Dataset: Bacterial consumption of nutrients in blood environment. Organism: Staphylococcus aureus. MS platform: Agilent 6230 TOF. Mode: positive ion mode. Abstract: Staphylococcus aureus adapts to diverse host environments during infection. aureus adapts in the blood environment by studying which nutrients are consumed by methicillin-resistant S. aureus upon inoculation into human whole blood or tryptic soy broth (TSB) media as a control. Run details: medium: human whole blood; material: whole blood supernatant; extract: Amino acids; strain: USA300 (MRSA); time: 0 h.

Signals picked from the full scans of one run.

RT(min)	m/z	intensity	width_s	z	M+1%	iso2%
2.08	75.092	4.9e4	9	-	-	-
2.08	134.109	4.3e4	9	-	-	-
2.08	474.374	3.4e4	4	-	-	-
2.08	538.340	2.5e4	61	1	42	-
2.08	438.372	2.5e4	6	-	-	-
2.08	493.208	2.2e4	7	-	-	-
2.08	274.267	1.9e4	9	-	-	-
2.08	422.221	9.8e3	9	-	-	-
2.08	57.062	8.2e3	5	-	-	-
2.09	520.387	3.9e4	21	-	-	-
2.11	296.130	1.2e4	17	-	-	-
2.11	400.136	1.0e4	7	-	-	-
2.13	311.043	4.2e4	7	-	-	-
2.13	492.190	3.6e4	9	-	-	-
2.13	104.071	1.8e4	11	-	-	-
2.13	211.136	1.4e4	5	-	-	-
2.13	453.212	1.1e4	4	-	-	-
2.14	123.089	3.3e4	5	-	-	-
2.14	354.149	2.0e4	4	-	-	-
2.14	621.385	1.6e4	20	-	-	-
2.14	523.206	1.2e4	21	-	-	-
2.14	673.431	9.3e3	18	-	-	-
2.14	441.237	8.7e3	14	-	-	-
2.14	376.967	8.4e3	6	-	-	-
2.14	201.160	8.4e3	5	-	-	-
2.16	236.118	4.6e4	7	-	-	-
2.16	405.130	3.5e4	10	1	21	-
2.16	507.234	1.6e4	15	-	-	-
2.18	821.441	4.2e4	21	1	45	16
2.18	522.369	2.8e4	17	1	38	-
2.18	339.100	1.5e4	17	-	-	-
2.18	521.388	1.4e4	23	-	-	-
2.18	575.282	1.3e4	20	1	47	-
2.18	305.166	1.2e4	6	-	-	-
2.18	260.167	9.6e3	5	-	-	-
2.18	339.208	8.9e3	28	-	-	-
2.19	416.132	1.8e4	13	-	-	-
2.19	528.242	8.0e3	8	-	-	-
2.21	474.382	4.8e4	13	1	33	-
2.21	553.303	4.3e4	11	1	32	-
2.21	283.108	3.4e4	7	-	-	-
2.21	257.117	3.2e4	8	-	-	-
2.21	198.101	1.7e4	11	-	-	-
2.21	799.491	1.6e4	22	1	71	-
2.21	280.135	1.3e4	11	-	-	-
2.21	391.287	1.1e4	5	-	-	-
2.21	407.237	1.1e4	7	-	-	-
2.21	208.070	9.8e3	5	-	-	-
2.23	651.453	4.4e4	9	1	44	16
2.23	235.026	4.3e4	6	-	-	-
2.23	249.042	3.9e4	7	-	-	-
2.23	222.101	3.5e4	6	-	-	-
2.23	490.284	2.5e4	7	-	-	-
2.23	600.414	2.5e4	9	-	-	-
2.23	280.094	2.1e4	6	-	-	-
2.23	310.121	2.0e4	11	-	-	-
2.23	203.068	1.7e4	7	-	-	-
2.23	204.092	1.7e4	7	-	-	-
2.23	244.096	1.6e4	11	-	-	-
2.23	515.215	1.5e4	4	-	-	-
2.23	387.162	1.5e4	12	-	-	-
2.23	335.153	1.4e4	5	-	-	-
2.23	145.024	1.4e4	11	-	-	-
2.23	462.215	1.3e4	78	-	-	-
2.23	385.162	1.3e4	50	-	-	-
2.23	540.231	1.2e4	4	-	-	-
2.23	859.396	1.2e4	19	1	60	-
2.23	494.267	1.1e4	8	-	-	-
2.23	524.381	1.1e4	181	-	-	-
2.23	542.248	1.1e4	15	-	-	-
2.23	471.217	9.4e3	14	-	-	-
2.23	775.361	9.2e3	4	-	-	-
2.23	653.339	8.8e3	5	-	-	-
2.23	378.071	8.4e3	4	-	-	-
2.23	241.110	7.9e3	12	-	-	-
2.24	198.055	4.0e4	16	-	-	-
2.24	427.220	3.1e4	11	1	43	-
2.24	379.199	2.5e4	88	-	-	-
2.24	490.293	2.4e4	6	-	-	-
2.24	140.012	2.3e4	15	-	-	-
2.24	538.539	2.3e4	28	-	-	-
2.24	349.153	2.3e4	12	-	-	-
2.24	537.396	2.2e4	9	-	-	-
2.24	565.569	2.2e4	27	-	-	-
2.24	246.155	1.7e4	10	-	-	-
2.24	145.098	1.6e4	7	-	-	-
2.24	365.171	1.6e4	14	-	-	-
2.24	173.060	1.4e4	4	-	-	-
2.24	596.345	1.2e4	9	-	-	-
2.24	434.249	1.2e4	15	-	-	-
2.24	296.133	1.1e4	11	-	-	-
2.24	216.101	1.1e4	8	-	-	-
2.24	541.253	1.1e4	7	-	-	-
2.24	424.172	1.0e4	6	-	-	-
2.24	517.251	9.8e3	37	-	-	-
2.24	344.143	9.6e3	5	-	-	-
2.24	228.137	9.3e3	4	-	-	-
2.24	528.412	9.3e3	12	-	-	-
2.24	654.320	9.1e3	6	-	-	-
2.24	676.298	8.2e3	6	-	-	-
2.24	589.322	7.9e3	6	-	-	-
2.26	419.194	3.9e4	9	-	-	-
2.26	597.294	3.8e4	9	1	39	-
2.26	185.094	2.8e4	13	-	-	-
2.26	155.082	2.3e4	4	-	-	-
2.26	595.344	1.9e4	20	-	-	-
2.26	153.102	1.7e4	9	-	-	-
2.26	355.126	1.5e4	41	-	-	-
2.26	619.275	1.2e4	8	-	-	-
2.26	563.265	1.1e4	16	-	-	-
2.26	416.049	1.1e4	182	-	-	-
2.26	111.067	9.5e3	18	-	-	-
2.26	206.141	9.0e3	38	-	-	-
2.26	506.479	8.6e3	49	-	-	-
2.26	169.095	8.3e3	15	-	-	-
2.26	914.456	7.9e3	4	-	-	-
2.28	534.250	3.1e4	8	1	29	-
2.28	435.194	1.7e4	8	-	-	-
2.28	624.345	1.4e4	176	-	-	-
2.28	221.099	1.2e4	15	-	-	-
2.28	344.233	1.1e4	13	-	-	-
2.28	90.089	8.8e3	14	-	-	-
2.28	439.385	8.1e3	15	-	-	-
2.29	274.275	2.0e4	14	-	-	-
2.29	556.280	1.1e4	183	-	-	-
2.31	380.138	3.1e4	10	-	-	-
2.31	526.426	1.8e4	5	-	-	-
2.31	341.143	1.4e4	17	-	-	-
2.31	168.093	1.2e4	18	-	-	-
2.31	593.267	1.0e4	6	-	-	-
2.31	434.320	7.8e3	54	-	-	-
2.33	311.044	3.7e4	6	-	-	-
2.33	482.276	3.2e4	24	1	33	-
2.33	237.119	1.4e4	7	-	-	-
2.33	247.110	1.3e4	16	-	-	-
2.33	182.108	1.3e4	6	-	-	-
2.33	372.258	1.2e4	11	-	-	-
2.33	572.280	9.4e3	8	-	-	-
2.33	244.099	8.6e3	6	-	-	-
2.33	400.315	8.6e3	11	-	-	-
2.33	277.113	8.1e3	5	-	-	-
2.34	399.127	4.3e4	176	1	25	13
2.34	256.178	2.8e4	12	1	26	-
2.34	355.277	1.2e4	8	-	-	-
2.34	165.113	8.1e3	10	-	-	-
2.36	399.307	2.5e4	31	-	-	-
2.36	355.282	1.3e4	17	-	-	-
2.36	522.230	1.1e4	6	-	-	-
2.36	239.151	9.0e3	7	-	-	-
2.38	215.074	2.2e4	4	-	-	-
2.38	300.206	1.3e4	77	-	-	-
2.38	369.254	9.7e3	9	-	-	-
2.38	284.046	9.4e3	4	-	-	-
2.38	235.147	8.1e3	24	-	-	-
2.39	512.097	3.8e4	5	-	-	-
2.39	534.077	1.5e4	4	-	-	-
2.39	393.157	1.4e4	8	-	-	-
2.41	637.109	2.1e4	4	-	-	-
2.41	173.068	1.2e4	9	-	-	-
2.43	523.051	2.3e4	10	-	-	-
2.43	257.116	1.6e4	7	-	-	-
2.43	458.378	1.4e4	18	-	-	-
2.43	746.040	8.4e3	8	-	-	-
2.44	224.001	2.9e4	15	-	-	-
2.44	80.021	2.4e4	8	-	-	-
2.44	599.046	1.0e4	7	-	-	-
2.44	439.380	8.7e3	5	-	-	-
2.46	751.096	3.6e4	7	1	25	33
2.46	186.073	2.6e4	6	-	-	-
2.46	876.116	2.0e4	7	-	-	-
2.46	292.068	1.5e4	9	-	-	-
2.46	1023.105	1.3e4	7	-	-	-
2.46	1001.125	1.1e4	6	-	-	-
2.46	452.392	9.8e3	10	-	-	-
2.46	878.122	8.3e3	5	-	-	-
2.48	149.115	1.4e4	17	-	-	-
2.48	474.032	1.3e4	8	-	-	-
2.49	843.183	1.7e4	9	-	-	-
2.49	968.196	1.6e4	8	-	-	-
2.49	879.283	1.5e4	186	-	-	-
2.49	274.271	1.4e4	17	-	-	-
2.49	208.078	1.2e4	11	-	-	-
2.49	633.157	9.9e3	9	-	-	-
2.49	145.099	9.2e3	7	-	-	-
2.49	369.250	8.4e3	9	-	-	-
2.49	204.098	7.9e3	11	-	-	-
2.51	222.103	1.8e4	16	-	-	-
2.51	143.051	1.4e4	11	-	-	-
2.51	644.553	1.1e4	58	-	-	-
2.51	128.106	9.1e3	33	-	-	-
2.53	990.178	1.5e4	9	-	-	-
2.53	217.099	1.5e4	8	-	-	-
2.53	865.164	1.3e4	11	-	-	-
2.53	593.156	8.3e3	6	-	-	-
2.53	259.120	7.9e3	9	-	-	-
2.54	131.108	2.5e4	103	-	-	-
2.54	306.090	1.1e4	11	-	-	-
2.54	520.434	8.5e3	103	-	-	-
2.54	471.214	8.1e3	13	-	-	-
2.54	337.127	8.0e3	8	-	-	-
2.56	261.041	2.0e4	10	-	-	-
2.56	221.093	1.7e4	9	-	-	-
2.58	107.104	3.1e4	93	-	-	-
2.58	116.069	2.9e4	92	-	-	-
2.58	466.115	2.7e4	121	1	30	-
2.58	159.041	2.0e4	17	-	-	-
2.58	438.301	1.5e4	13	-	-	-
2.58	541.237	1.0e4	9	-	-	-
2.58	157.135	9.6e3	110	-	-	-
2.58	244.190	8.6e3	5	-	-	-
2.58	393.222	8.5e3	7	-	-	-
2.58	722.311	8.5e3	7	-	-	-
2.58	397.217	8.4e3	9	-	-	-
2.58	450.282	7.9e3	9	-	-	-
2.59	148.129	4.6e4	100	-	-	-
2.59	597.292	2.7e4	10	1	51	-
2.59	305.166	2.2e4	16	-	-	-
2.59	381.088	1.3e4	10	-	-	-
2.59	181.049	1.1e4	8	-	-	-
2.59	93.091	1.1e4	98	-	-	-
2.59	154.028	1.1e4	37	-	-	-
2.59	528.414	1.0e4	157	-	-	-
2.59	179.159	9.1e3	41	-	-	-
2.61	198.057	2.5e4	18	-	-	-
2.61	349.166	1.7e4	10	-	-	-
2.61	336.323	1.3e4	43	-	-	-
2.61	423.218	1.1e4	23	-	-	-
2.61	408.354	9.9e3	29	-	-	-
2.61	174.144	8.6e3	17	-	-	-
2.61	520.433	8.5e3	8	-	-	-
2.63	116.112	3.8e4	110	-	-	-
2.63	346.060	3.5e4	15	-	-	-
2.63	226.121	3.2e4	11	-	-	-
2.63	399.306	3.2e4	23	-	-	-
2.63	571.276	3.0e4	12	1	33	-
2.63	73.068	2.9e4	126	-	-	-
2.63	199.182	2.8e4	85	-	-	-
2.63	130.090	2.8e4	107	-	-	-
2.63	588.471	2.6e4	124	-	-	-
2.63	216.197	2.1e4	96	-	-	-
2.63	593.262	1.7e4	7	-	-	-
2.63	468.116	1.7e4	49	-	-	-
2.63	496.307	1.7e4	83	-	-	-
2.63	391.288	1.7e4	88	-	-	-
2.63	537.395	1.7e4	11	-	-	-
2.63	503.310	1.5e4	15	-	-	-
2.63	226.181	1.3e4	101	-	-	-
2.63	412.048	1.1e4	121	-	-	-
2.63	515.418	1.1e4	74	-	-	-
2.64	83.060	3.4e4	114	-	-	-
2.64	200.105	3.2e4	10	-	-	-
2.64	162.144	2.6e4	78	-	-	-
2.64	218.156	1.6e4	90	-	-	-
2.64	173.072	1.5e4	26	-	-	-
2.64	135.108	1.5e4	80	-	-	-
2.64	202.086	1.5e4	9	-	-	-
2.64	177.148	1.5e4	86	-	-	-
2.64	149.116	1.3e4	46	-	-	-
2.64	718.352	1.3e4	109	-	-	-
2.64	504.317	1.3e4	18	1	43	-
2.64	181.109	8.8e3	21	-	-	-
2.64	295.288	8.4e3	11	-	-	-
2.64	339.202	8.3e3	21	-	-	-
2.64	203.075	8.2e3	6	-	-	-
2.64	140.077	8.1e3	32	-	-	-
2.66	230.117	2.1e4	12	-	-	-
2.66	410.052	2.0e4	128	-	-	-
2.66	355.278	1.4e4	9	-	-	-
2.66	342.329	1.1e4	22	-	-	-
2.66	55.051	9.8e3	78	-	-	-
2.66	377.329	8.8e3	84	-	-	-
2.66	325.324	8.2e3	83	-	-	-
2.68	228.200	2.0e4	118	-	-	-
2.68	400.329	1.1e4	9	-	-	-
2.68	71.050	9.0e3	26	-	-	-
2.69	80.021	2.9e4	8	-	-	-
2.69	138.057	2.7e4	6	-	-	-
2.69	300.267	2.0e4	12	-	-	-
2.69	123.095	1.6e4	33	-	-	-
2.69	125.074	8.7e3	7	-	-	-
2.71	523.051	3.2e4	12	-	-	-
2.71	227.179	2.6e4	13	-	-	-
2.71	284.104	2.0e4	22	1	31	-
2.71	189.033	1.9e4	17	-	-	-
2.71	356.326	1.5e4	4	-	-	-
2.71	70.065	9.6e3	122	-	-	-
2.71	172.066	9.5e3	11	-	-	-
2.71	490.324	7.9e3	18	-	-	-
2.73	216.101	4.4e4	37	-	-	-
2.73	148.005	3.4e4	18	-	-	-
2.73	398.037	2.8e4	13	-	-	-
2.73	163.979	1.3e4	17	-	-	-
2.73	746.040	1.2e4	10	-	-	-
2.73	245.120	1.1e4	13	-	-	-
2.74	143.050	2.0e4	14	-	-	-
2.74	185.069	1.6e4	11	-	-	-
2.74	273.022	1.4e4	16	-	-	-
2.74	648.065	9.6e3	8	-	-	-
2.76	751.096	4.1e4	9	1	24	33
2.76	438.381	3.5e4	187	1	28	-
2.76	876.114	2.4e4	8	1	26	-
2.76	466.336	2.2e4	14	1	32	-
2.76	292.068	1.8e4	11	-	-	-
2.76	1023.105	1.5e4	10	1	33	48
2.76	208.079	1.2e4	6	-	-	-
2.76	450.416	1.1e4	84	-	-	-
2.76	434.256	9.3e3	17	-	-	-
2.78	225.095	2.0e4	13	-	-	-
2.78	1001.123	1.2e4	7	-	-	-
2.79	186.070	2.3e4	8	-	-	-
2.79	468.390	1.2e4	61	-	-	-
2.79	474.032	9.2e3	10	-	-	-
2.81	968.197	1.6e4	9	-	-	-
2.81	227.111	8.2e3	6	-	-	-
2.83	843.182	1.8e4	10	-	-	-
2.83	570.458	1.7e4	208	-	-	-
2.83	990.177	1.6e4	11	1	37	-
2.83	455.300	1.2e4	13	-	-	-
2.83	369.246	9.5e3	24	-	-	-
2.83	496.420	9.0e3	152	-	-	-
2.84	740.153	2.0e4	9	-	-	-
2.84	865.164	1.9e4	12	-	-	-
2.84	206.050	1.7e4	25	-	-	-
2.84	464.324	1.1e4	9	-	-	-
2.86	288.079	1.6e4	10	-	-	-
2.86	306.091	1.1e4	9	-	-	-
2.86	593.159	1.1e4	10	-	-	-
2.86	395.215	9.4e3	25	-	-	-
2.88	615.138	2.4e4	9	1	36	-
2.88	344.236	1.9e4	99	-	-	-
2.88	248.074	1.2e4	8	-	-	-
2.88	1082.263	1.1e4	5	-	-	-
2.88	472.197	8.0e3	19	-	-	-
2.89	482.296	3.8e4	7	-	-	-
2.89	767.157	3.2e4	191	-	-	-
2.89	825.217	3.1e4	192	1	44	-
2.89	381.087	2.4e4	8	-	-	-
2.89	261.041	2.0e4	10	-	-	-
2.89	284.297	1.5e4	101	-	-	-
2.89	298.120	1.5e4	9	-	-	-
2.89	312.118	1.3e4	20	-	-	-
2.89	173.128	1.2e4	11	-	-	-
2.89	832.238	1.1e4	5	-	-	-
2.89	707.228	1.0e4	5	-	-	-
2.89	506.238	1.0e4	12	-	-	-
2.91	438.302	2.6e4	10	1	29	-
2.91	388.260	1.5e4	38	-	-	-
2.91	512.112	1.3e4	7	-	-	-
2.91	144.117	1.2e4	61	-	-	-
2.91	145.046	9.9e3	13	-	-	-
2.91	213.128	7.9e3	6	-	-	-
2.93	769.155	2.9e4	192	1	38	-
2.93	342.333	1.2e4	14	-	-	-
2.93	229.125	1.1e4	16	-	-	-
2.93	246.219	9.7e3	6	-	-	-
2.93	351.187	7.9e3	20	-	-	-
2.94	74.060	3.7e4	93	-	-	-
2.94	823.222	3.5e4	193	1	47	-
2.94	526.291	3.1e4	10	1	31	-
2.94	538.349	2.5e4	7	-	-	-
2.94	391.212	1.8e4	18	-	-	-
2.94	349.175	1.8e4	4	-	-	-
2.94	827.210	1.7e4	94	1	34	-
2.94	215.071	1.7e4	36	-	-	-
2.94	393.215	1.3e4	17	-	-	-
2.94	229.129	1.0e4	6	-	-	-
2.94	539.342	9.8e3	51	-	-	-
2.94	452.394	8.8e3	10	-	-	-
2.94	490.125	8.1e3	6	-	-	-
2.96	528.310	9.5e3	12	-	-	-
2.96	450.312	8.1e3	21	-	-	-
2.98	230.118	1.6e4	12	-	-	-
2.98	295.199	1.1e4	18	-	-	-
2.98	518.346	9.9e3	37	-	-	-
2.98	339.205	9.3e3	61	-	-	-
2.98	753.382	8.6e3	11	-	-	-
2.98	206.099	8.3e3	9	-	-	-
2.98	235.150	8.3e3	18	-	-	-
2.99	355.135	1.6e4	11	-	-	-
2.99	540.325	1.3e4	144	-	-	-
2.99	517.370	1.1e4	123	-	-	-
2.99	423.225	9.5e3	27	-	-	-
3.01	482.406	2.9e4	197	1	32	-
3.01	181.103	2.7e4	15	-	-	-
3.01	279.167	2.2e4	98	-	-	-
3.01	589.462	1.3e4	152	-	-	-
3.01	342.327	1.1e4	6	-	-	-
3.01	578.390	1.1e4	171	-	-	-
3.01	165.105	1.1e4	4	-	-	-
3.01	193.155	9.8e3	9	-	-	-
3.01	448.341	9.2e3	136	-	-	-
3.03	134.082	4.9e4	96	-	-	-
3.03	504.313	2.3e4	12	1	38	-
3.03	524.275	1.2e4	10	-	-	-
3.03	312.133	1.2e4	7	-	-	-
3.03	195.124	9.7e3	26	-	-	-
3.03	230.179	9.7e3	31	-	-	-
3.03	441.249	7.8e3	4	-	-	-
3.04	207.114	3.7e4	11	-	-	-
3.04	538.389	1.6e4	8	-	-	-
